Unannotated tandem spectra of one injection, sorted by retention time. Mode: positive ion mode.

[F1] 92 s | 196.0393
mz	72.9373	113.9637	130.9815	131.9742	138.0661	154.9905	172.9924
Abundance	107	1000	31	448	52	164	53

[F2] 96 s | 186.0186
mz	60.0450	72.9736	81.0692	84.9598	99.0444	102.9703	104.0453	120.9811	125.9863	143.9966
Abundance	40	35	43	1000	45	158	455	42	227	267

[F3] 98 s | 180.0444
mz	56.9653	97.9914	98.9839	105.0335	106.0368	113.9638	116.0018	128.9503	139.9821	140.0681
Abundance	582	391	186	1000	79	43	177	78	96	210

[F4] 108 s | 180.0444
mz	56.9653	97.9913	98.9840	105.0335	113.9637	116.0018	128.9506	139.0176	139.9814	140.0681
Abundance	1000	525	235	829	91	307	57	91	180	596

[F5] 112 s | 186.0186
mz	64.0162	84.9598	102.9702	103.0501	104.0453	121.9660	125.9863	143.9967	144.9817
Abundance	137	1000	100	78	555	68	245	287	70

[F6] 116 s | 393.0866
mz	228.9904	247.0011	285.0536	308.0683	311.0320	329.0420	347.0526	352.0591	353.0629	393.0849
Abundance	115	322	128	265	74	418	220	1000	75	215

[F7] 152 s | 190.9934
mz	116.9663	128.0191	131.0493	132.0038	139.9823	150.0144	151.0358	167.9770	173.0303	190.9928
Abundance	332	652	328	209	840	806	504	1000	324	456

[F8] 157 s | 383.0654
mz	62.9821	104.9924	167.0444	277.0045	300.0207	343.0768
Abundance	73	35	154	126	75	1000

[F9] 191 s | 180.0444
mz	56.9653	97.9913	98.9842	99.0917	105.0336	116.0019	116.9717	128.9504	139.0179	140.0681
Abundance	1000	603	469	108	341	231	87	80	230	309

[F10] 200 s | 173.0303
mz	86.0965	89.0129	90.9767	98.0181	112.0288	121.0341	122.0193	132.0040	150.0144	173.0301
Abundance	162	177	1000	250	338	442	81	57	192	107

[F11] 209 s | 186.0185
mz	56.9968	64.0162	84.9599	88.0216	103.0508	104.0454	121.9661	144.9818	145.0485	156.9380
Abundance	48	594	132	66	81	1000	495	643	66	64

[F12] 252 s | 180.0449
mz	56.9653	97.9915	98.9842	99.0917	105.0335	116.0020	116.9722	139.0179	139.9883	140.0683
Abundance	1000	538	708	200	413	186	234	342	338	343

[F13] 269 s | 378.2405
mz	81.0700	82.0653	262.2526	263.2572
Abundance	33	103	1000	147

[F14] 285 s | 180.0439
mz	56.9653	97.9914	98.9842	99.0917	105.0335	116.0018	116.9719	139.0182	139.9879	140.0682
Abundance	583	336	666	136	421	104	461	195	1000	148

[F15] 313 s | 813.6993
mz	86.0965	124.9999	184.0733	185.0767	186.0776
Abundance	112	41	1000	113	44

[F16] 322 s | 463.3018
mz	71.9608	91.9273	241.0993	287.8109	356.2544	463.3033
Abundance	51	223	66	60	61	1000

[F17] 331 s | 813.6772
mz	86.0965	124.9997	184.0733	185.0769	186.0778
Abundance	108	45	1000	130	51

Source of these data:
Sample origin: Rattus norvegicus
Mass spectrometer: Q Exactive
Preparation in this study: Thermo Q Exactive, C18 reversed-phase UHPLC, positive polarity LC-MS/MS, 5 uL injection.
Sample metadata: material: plasma; method: C18 RP-UHPLC, Q Exactive, positive mode
